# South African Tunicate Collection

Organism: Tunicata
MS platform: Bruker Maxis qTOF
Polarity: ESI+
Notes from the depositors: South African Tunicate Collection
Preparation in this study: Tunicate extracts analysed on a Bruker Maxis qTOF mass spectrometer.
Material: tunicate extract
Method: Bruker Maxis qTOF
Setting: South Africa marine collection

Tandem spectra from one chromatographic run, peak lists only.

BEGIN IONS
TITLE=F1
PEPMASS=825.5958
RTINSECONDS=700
184.0695 24
243.1364 14
270.1526 16
332.1505 18
334.1658 28
343.1947 15
389.2057 40
477.3159 63
486.3622 32
487.3649 15
653.4577 16
658.4399 17
661.4702 30
768.5374 18
769.5327 17
770.5621 25
822.6144 14
825.5971 100
END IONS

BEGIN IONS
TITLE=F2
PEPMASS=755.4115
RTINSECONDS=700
695.3514 5
710.3854 37
711.3825 100
712.3843 59
713.3872 16
END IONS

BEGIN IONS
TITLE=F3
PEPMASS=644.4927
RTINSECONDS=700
147.1215 27
153.0518 28
193.0497 29
194.0474 24
212.0594 22
213.0750 51
229.0775 27
253.0726 28
310.1356 21
347.1783 42
391.2870 30
423.1968 48
441.2928 41
477.3257 32
535.3209 100
536.3308 47
641.3745 21
644.4836 37
END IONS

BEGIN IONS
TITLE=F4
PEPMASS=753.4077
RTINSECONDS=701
693.3464 7
709.3810 100
710.3840 61
711.3809 82
712.3824 32
713.3856 7
END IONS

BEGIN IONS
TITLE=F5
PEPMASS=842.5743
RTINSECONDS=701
254.1499 10
272.1634 8
300.1549 10
318.1716 18
328.1602 8
346.1666 21
347.1713 8
364.1747 8
587.3518 7
610.3976 6
730.4442 6
731.4786 8
782.5583 14
784.5858 9
839.6034 10
840.4240 6
840.6137 11
842.5701 100
END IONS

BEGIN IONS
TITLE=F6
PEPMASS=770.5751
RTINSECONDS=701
184.0765 23
190.0981 27
263.0934 24
325.0896 27
381.1553 32
473.0744 27
533.2753 34
595.4023 28
623.4116 33
663.4062 100
709.3459 34
709.3982 24
711.3661 27
726.5526 21
735.5698 27
767.6209 25
768.6027 39
770.5699 89
END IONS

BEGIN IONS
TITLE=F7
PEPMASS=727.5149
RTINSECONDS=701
109.0058 26
205.0899 33
213.0957 24
223.0898 37
233.0834 67
250.1446 75
251.0905 93
269.1009 100
270.1083 24
293.1750 76
294.1346 25
391.2801 26
477.3155 44
665.4864 46
685.4343 63
686.4434 58
725.0215 30
727.5087 89
END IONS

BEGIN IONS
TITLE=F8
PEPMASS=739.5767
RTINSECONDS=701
177.0912 33
205.0820 22
223.0911 23
244.1297 37
251.0904 63
260.1276 22
266.1357 22
269.1025 84
288.1190 25
308.1510 100
553.3750 23
570.3754 21
572.3884 50
630.4012 34
632.4131 51
682.5018 25
684.5169 64
739.5714 46
END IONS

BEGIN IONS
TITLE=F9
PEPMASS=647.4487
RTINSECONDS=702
137.0591 3
149.0593 3
165.0548 3
193.0466 3
207.1363 4
211.0603 10
251.0509 3
337.0974 3
363.1795 6
423.1989 7
474.2951 5
475.3021 10
476.3017 4
535.3221 11
536.3273 5
587.4235 5
589.4419 4
647.4489 100
END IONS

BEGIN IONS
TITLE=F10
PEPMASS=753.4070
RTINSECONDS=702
693.3469 6
709.3801 100
710.3827 64
711.3785 81
712.3809 40
713.3819 10
END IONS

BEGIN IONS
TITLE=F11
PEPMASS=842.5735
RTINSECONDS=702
254.1535 5
272.1658 7
282.1504 4
300.1620 14
318.1684 11
328.1536 6
329.1564 5
346.1657 16
347.1656 6
364.1688 11
610.4018 4
670.4240 7
671.4315 7
722.5367 4
782.5532 15
783.5581 11
839.6110 5
842.5717 100
END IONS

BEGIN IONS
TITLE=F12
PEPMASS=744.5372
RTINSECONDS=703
205.0848 7
233.0807 8
251.0924 43
262.1449 8
269.1012 15
290.1407 6
308.1499 14
572.3917 8
573.3932 5
575.3563 5
632.4131 10
635.3770 6
684.5177 12
685.5217 9
687.4786 9
709.3796 34
742.5205 21
744.5375 100
END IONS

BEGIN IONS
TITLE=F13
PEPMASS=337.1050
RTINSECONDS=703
241.0745 8
293.1759 5
319.1533 6
319.2826 11
321.3150 8
334.3505 8
335.2178 8
337.1049 100
END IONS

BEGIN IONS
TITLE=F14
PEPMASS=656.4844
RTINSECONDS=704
151.0803 19
179.0686 38
197.0810 21
207.0657 30
225.0771 100
265.0637 20
306.2450 16
377.1916 24
419.2010 27
432.2369 23
437.2108 46
467.3359 71
468.3431 15
477.3138 36
489.3150 30
544.3567 15
549.3394 76
656.4848 94
END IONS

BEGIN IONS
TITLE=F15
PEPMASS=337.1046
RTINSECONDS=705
261.2509 8
317.1265 7
319.2564 6
335.1733 8
335.2880 6
337.1024 100
END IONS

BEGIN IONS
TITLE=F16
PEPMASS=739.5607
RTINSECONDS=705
217.1379 18
233.0845 18
234.1510 17
251.0915 32
269.1020 27
306.1337 16
308.1510 30
391.2812 18
460.2631 18
553.3796 17
570.3696 18
572.3917 18
575.4260 56
576.4394 23
630.4023 17
632.4155 26
684.5175 39
739.5547 100
END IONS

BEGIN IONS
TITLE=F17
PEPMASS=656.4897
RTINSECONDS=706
133.0709 16
151.0761 19
179.0720 19
197.0803 28
207.0659 21
225.0757 77
320.1048 18
432.2327 33
434.2419 27
437.2095 30
467.3365 36
489.3198 27
544.3597 46
545.3612 20
546.3737 32
549.3384 80
601.4445 22
656.4825 100
END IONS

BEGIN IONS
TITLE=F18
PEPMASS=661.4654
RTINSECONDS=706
161.0596 2
179.0700 4
197.0809 2
207.0652 7
225.0770 21
226.0803 3
377.1930 6
437.2161 8
489.3193 6
490.3196 2
546.3776 3
549.3385 19
550.3433 5
601.4424 8
602.4469 3
658.5018 6
659.5037 5
661.4662 100
END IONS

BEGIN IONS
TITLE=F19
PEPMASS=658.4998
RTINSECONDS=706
151.0761 10
179.0707 21
189.0533 15
197.0812 12
207.0646 26
225.0767 100
377.1914 17
437.2124 27
489.3176 24
490.3216 12
544.3576 13
546.3738 16
549.3386 62
550.3456 16
601.4421 28
602.4443 10
656.4852 28
658.5009 70
END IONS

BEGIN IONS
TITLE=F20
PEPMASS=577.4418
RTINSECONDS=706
70.9789 7
123.0882 7
225.0802 7
295.1874 24
487.3872 5
519.2112 5
535.2365 7
535.3953 5
536.4097 5
537.2317 5
575.4188 17
577.4429 100
END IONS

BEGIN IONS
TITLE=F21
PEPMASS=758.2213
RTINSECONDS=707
122.0972 10
149.0477 15
221.0873 12
225.0439 17
239.0942 17
281.0507 24
299.0620 11
300.0629 9
320.1482 14
341.0192 16
342.0163 9
355.0709 16
359.0273 16
415.0331 10
429.0891 11
503.1079 13
756.5378 100
758.2252 40
END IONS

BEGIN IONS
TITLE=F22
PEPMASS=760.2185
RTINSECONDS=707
147.0655 24
149.0475 24
167.0561 16
225.0401 17
281.0529 17
299.0592 25
301.0565 18
320.1498 61
341.0145 17
355.0653 19
359.0296 27
503.1077 23
644.4023 16
756.5382 86
757.5429 100
758.2195 42
758.5457 29
760.2222 51
END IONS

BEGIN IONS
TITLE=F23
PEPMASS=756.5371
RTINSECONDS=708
228.1366 4
246.1492 6
256.1327 7
274.1457 6
281.0496 5
299.0637 6
302.1387 10
317.1695 6
320.1494 19
321.1534 10
472.2639 6
584.3908 11
644.4092 10
696.5160 16
697.5265 6
711.3798 13
712.3807 7
756.5382 100
END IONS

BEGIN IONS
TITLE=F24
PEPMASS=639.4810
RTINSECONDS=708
133.0648 7
151.0738 17
161.0609 24
163.0768 8
179.0713 37
189.0541 12
197.0810 12
207.0652 36
208.0687 11
225.0758 100
226.0800 10
243.0860 36
264.1229 12
282.1371 12
355.2094 38
467.3340 34
468.3352 11
637.4541 9
END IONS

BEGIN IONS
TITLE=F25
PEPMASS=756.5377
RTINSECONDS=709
228.1370 4
246.1511 3
256.1352 8
274.1437 8
292.1547 5
302.1392 12
317.1730 5
320.1495 38
321.1528 6
472.2660 9
473.2688 3
584.3910 14
585.3942 4
644.4124 12
645.4185 5
696.5168 14
697.5201 8
756.5386 100
END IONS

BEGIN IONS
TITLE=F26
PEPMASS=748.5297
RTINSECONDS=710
182.0822 7
228.0859 18
246.1535 12
251.0922 20
256.1359 13
274.1432 11
320.1522 25
554.4059 13
576.3846 13
666.5299 14
667.5293 9
687.4777 8
688.5109 20
709.3798 100
710.3807 30
711.3809 38
712.3876 9
748.5308 62
END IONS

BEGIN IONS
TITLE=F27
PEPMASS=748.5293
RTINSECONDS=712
182.0832 13
184.0751 13
233.0872 11
251.0911 13
274.1455 14
320.1487 39
424.2712 10
562.4154 19
576.3836 22
584.5547 15
655.3002 9
688.5052 18
689.5106 10
709.3804 98
710.3818 78
711.3826 44
712.3815 18
748.5350 100
END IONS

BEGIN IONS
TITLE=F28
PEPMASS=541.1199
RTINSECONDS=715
149.0463 9
151.0414 6
283.2778 5
301.0568 4
417.0315 4
537.5350 4
539.4404 4
541.1208 100
END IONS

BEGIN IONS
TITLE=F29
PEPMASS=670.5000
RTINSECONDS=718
177.0869 5
282.2841 2
316.1112 2
334.1296 3
335.1381 2
428.2406 3
429.2458 2
446.2524 21
447.2550 5
448.2632 2
558.3782 46
559.3816 17
560.3865 3
658.7072 2
670.5035 100
END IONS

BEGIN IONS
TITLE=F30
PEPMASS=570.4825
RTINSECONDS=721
109.0657 55
137.0588 12
153.0539 32
181.0494 92
181.1025 9
182.0552 30
199.0621 100
200.0586 11
265.1790 10
311.1842 51
312.1928 16
333.1617 8
351.1817 12
423.3058 19
463.3061 72
554.4547 7
568.5664 9
570.4839 11
END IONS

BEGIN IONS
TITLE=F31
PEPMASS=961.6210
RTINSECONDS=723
296.1581 12
321.1366 11
331.1176 26
349.1277 36
367.1388 11
388.1760 12
405.1852 11
424.2038 9
789.4877 9
790.4715 9
898.6967 12
899.6206 14
901.5959 15
902.6038 11
957.6506 14
958.6533 93
959.6614 48
961.6208 100
END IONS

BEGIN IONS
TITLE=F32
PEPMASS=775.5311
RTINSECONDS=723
184.0708 5
205.0530 6
265.0692 8
534.2746 4
551.2974 8
603.5785 6
663.4089 12
664.3963 7
772.0072 7
773.4588 5
773.5688 8
775.5306 100
END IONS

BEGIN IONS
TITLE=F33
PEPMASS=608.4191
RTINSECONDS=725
355.0748 3
605.0441 4
605.4235 17
606.4268 9
608.4230 100
END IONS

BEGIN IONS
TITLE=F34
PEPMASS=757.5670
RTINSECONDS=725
195.0987 4
207.0329 5
223.0692 6
267.0048 5
285.0063 5
355.0750 8
371.1042 5
414.2210 4
429.0911 5
431.2534 10
432.2424 9
515.3821 11
544.3609 5
545.3603 4
561.3884 4
562.3931 5
645.4442 10
757.5704 100
END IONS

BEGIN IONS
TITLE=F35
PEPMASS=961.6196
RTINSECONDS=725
211.0721 9
285.1142 9
321.1341 12
331.1237 9
333.1301 8
343.1711 8
349.1294 62
350.1381 17
360.1875 10
388.1804 11
406.1908 11
789.4932 10
898.6409 26
901.6133 15
957.6570 11
958.6587 73
959.6630 53
961.6271 100
END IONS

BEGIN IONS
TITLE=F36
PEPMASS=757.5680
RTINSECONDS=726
184.0747 6
223.0638 8
230.1501 5
320.1227 5
342.9916 5
355.0734 7
371.1006 9
403.2603 6
404.2581 5
431.2540 15
432.2375 11
433.2433 8
515.3824 19
516.3729 6
645.4462 26
646.4495 7
691.5151 6
757.5703 100
END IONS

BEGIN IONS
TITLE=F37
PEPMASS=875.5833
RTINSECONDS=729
232.1009 6
259.0947 14
277.1045 7
287.0951 6
305.1019 28
306.1071 6
316.1517 7
323.1116 33
324.1122 8
362.1596 13
420.1992 6
703.4331 12
812.5938 10
815.5568 16
816.5659 12
872.6142 52
873.6215 34
875.5817 100
END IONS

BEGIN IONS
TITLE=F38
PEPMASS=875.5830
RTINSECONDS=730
259.0973 10
277.1090 8
287.0917 8
305.1027 17
306.1069 6
323.1135 24
324.1145 9
362.1599 5
363.1659 6
703.4374 5
763.4632 7
812.5992 10
813.5967 11
815.5627 16
816.5621 6
872.6162 43
873.6218 38
875.5833 100
END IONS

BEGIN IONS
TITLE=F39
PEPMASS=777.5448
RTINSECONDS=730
184.0767 7
214.1594 8
221.0811 12
239.0934 10
249.0792 14
265.0665 12
267.0872 16
269.0917 8
285.0970 13
335.2168 13
381.1553 7
388.2798 8
553.3122 15
663.4025 21
718.5272 10
775.5323 100
775.7074 8
777.5466 90
END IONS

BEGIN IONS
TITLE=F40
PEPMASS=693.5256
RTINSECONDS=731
130.1593 9
342.2318 9
346.1984 9
353.2258 12
411.2776 15
412.2809 6
690.5173 17
691.5001 9
691.6190 5
693.5249 100
END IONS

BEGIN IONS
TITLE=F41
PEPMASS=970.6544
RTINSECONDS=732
122.1002 6
336.1599 10
349.1713 7
354.1661 14
382.1589 9
390.1913 10
400.1831 6
418.1738 9
419.1890 10
799.5424 7
910.6332 24
911.6398 11
913.7172 10
914.6538 8
914.6915 12
967.2211 9
967.6212 8
970.6583 100
END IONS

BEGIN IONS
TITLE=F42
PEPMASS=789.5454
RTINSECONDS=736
178.0967 8
184.0749 8
205.0845 7
235.0956 11
251.0867 7
279.0816 10
506.2823 6
565.3058 7
675.4730 6
677.4233 9
678.4333 12
719.6122 7
729.5215 12
785.5646 11
786.0531 11
786.5840 28
787.5929 18
789.5493 100
END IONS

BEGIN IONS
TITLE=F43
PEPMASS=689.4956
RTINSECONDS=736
362.2441 5
431.2889 6
465.2525 7
467.2713 4
577.3720 10
578.0945 6
578.3685 7
579.3851 5
584.4938 11
585.4872 6
686.4350 6
686.4908 5
686.5483 9
687.3714 5
687.5248 16
689.4963 100
END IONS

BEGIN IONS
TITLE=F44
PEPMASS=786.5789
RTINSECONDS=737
143.0863 11
235.0903 12
251.2096 11
279.0824 36
280.1513 10
348.1795 12
548.3941 13
549.4062 13
566.3028 11
617.3993 16
641.8562 10
675.4573 11
677.4257 33
782.5988 14
783.5556 15
783.6149 17
784.5658 27
786.5861 100
END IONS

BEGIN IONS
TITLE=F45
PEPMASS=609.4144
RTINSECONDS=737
228.9306 3
265.9679 2
369.2031 4
441.2320 6
443.2180 1
605.4323 2
605.9107 2
606.4086 3
606.5007 2
607.4139 2
609.4197 100
END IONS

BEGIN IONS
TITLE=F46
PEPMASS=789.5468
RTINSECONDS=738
184.0737 7
235.0995 8
279.0876 16
305.1725 4
505.2722 4
562.3349 4
565.3151 5
566.3054 5
617.4056 5
673.4705 4
675.4698 5
677.4217 13
678.4397 12
729.5262 8
786.0510 10
786.5866 26
787.5914 21
789.5518 100
END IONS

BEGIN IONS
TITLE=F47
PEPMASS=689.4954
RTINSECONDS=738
61.9953 4
229.1654 4
335.1144 3
465.2468 10
466.2515 5
533.3749 4
577.3728 27
578.3798 8
579.3907 8
584.5028 3
685.4320 5
686.4423 8
686.5995 4
687.5255 18
689.5048 100
END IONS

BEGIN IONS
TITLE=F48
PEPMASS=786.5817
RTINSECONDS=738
189.0904 9
235.1004 12
279.0872 35
280.0824 9
562.3353 17
617.4053 12
672.4478 19
674.4648 20
675.4834 13
677.4243 26
678.4490 11
679.4457 9
729.5306 25
730.5339 13
782.6160 9
783.6362 8
784.5769 29
786.5863 100
END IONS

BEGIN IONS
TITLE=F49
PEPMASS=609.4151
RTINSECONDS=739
285.0184 1
310.3067 1
369.2059 3
403.2263 1
441.2269 6
442.2327 2
443.2298 2
469.1955 1
480.2775 1
607.3419 1
607.5258 1
609.4154 100
END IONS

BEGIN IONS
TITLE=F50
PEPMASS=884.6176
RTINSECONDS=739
284.1655 9
328.1568 5
329.1447 7
335.1718 4
374.1567 11
375.1640 6
392.1744 5
448.2290 6
712.4732 7
713.4783 8
768.5951 4
769.5528 6
772.4710 4
773.5372 4
824.5981 19
825.6000 11
881.6129 8
884.6216 100
END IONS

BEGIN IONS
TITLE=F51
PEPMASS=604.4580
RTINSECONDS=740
369.2054 39
401.2318 37
441.2351 33
517.3613 40
587.4301 47
601.4662 100
END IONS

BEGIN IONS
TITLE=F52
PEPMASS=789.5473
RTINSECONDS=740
207.1027 4
233.0794 5
235.0949 7
261.0744 3
279.0855 21
280.0904 4
297.0949 8
505.2747 3
617.3983 7
618.4029 6
674.4510 3
677.4156 11
678.4213 4
729.5204 12
730.5255 6
786.5804 10
787.5803 7
789.5431 100
END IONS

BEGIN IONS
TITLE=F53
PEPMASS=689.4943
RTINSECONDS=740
240.0519 6
465.2401 10
466.2525 7
467.2565 13
539.3801 6
577.3659 35
578.3685 8
579.3850 26
580.3966 11
580.4671 8
686.4527 7
687.5064 8
689.4897 100
END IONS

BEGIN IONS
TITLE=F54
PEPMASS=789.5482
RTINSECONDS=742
207.1012 6
233.0800 4
235.0936 9
251.0903 5
261.0722 4
279.0846 29
280.0860 6
297.0946 14
505.2729 5
617.3981 11
618.4012 5
677.4163 11
678.4203 5
729.5198 16
730.5229 7
786.5796 8
787.5817 8
789.5422 100
END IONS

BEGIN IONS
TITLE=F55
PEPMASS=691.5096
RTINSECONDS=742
123.0851 2
355.1378 2
449.2501 2
465.2352 2
467.2565 5
468.2658 2
469.2587 2
510.3164 2
577.3719 2
578.3621 3
579.3828 14
580.3846 4
581.3749 2
679.6693 2
688.5127 2
689.4914 28
689.9841 2
691.5065 100
END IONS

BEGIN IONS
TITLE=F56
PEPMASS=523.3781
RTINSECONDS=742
166.0897 5
217.2190 4
295.3126 4
483.3575 4
521.3372 5
523.3737 100
END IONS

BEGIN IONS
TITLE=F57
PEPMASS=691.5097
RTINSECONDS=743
293.1751 2
297.0528 3
353.1218 4
355.1461 2
391.1666 2
465.2397 4
466.2462 3
467.2614 7
468.2691 3
523.3286 2
525.2801 2
577.3664 11
578.3693 6
579.3878 28
580.3884 13
581.4115 2
689.4921 32
691.5077 100
END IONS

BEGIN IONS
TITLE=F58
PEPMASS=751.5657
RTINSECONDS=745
185.0794 8
415.7992 9
469.3069 11
470.3326 16
709.3799 32
710.3822 14
711.3745 21
712.3806 7
748.5619 5
751.5629 100
END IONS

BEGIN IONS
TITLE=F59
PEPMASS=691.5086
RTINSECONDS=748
151.0997 6
272.1372 6
283.2690 5
291.1320 5
447.2342 7
449.2502 6
465.2441 34
467.2526 8
577.3693 25
578.3767 15
579.3825 24
580.3750 14
688.5446 4
689.4958 100
691.5051 89
END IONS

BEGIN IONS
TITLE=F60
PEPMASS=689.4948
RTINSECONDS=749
353.1232 5
403.2389 3
409.1812 3
459.3117 4
465.2438 12
466.2427 5
467.2552 5
521.3053 3
577.3680 28
578.3715 13
579.3831 11
580.3876 4
686.4226 6
686.5466 4
686.6289 4
687.4383 5
687.5408 3
689.4933 100
END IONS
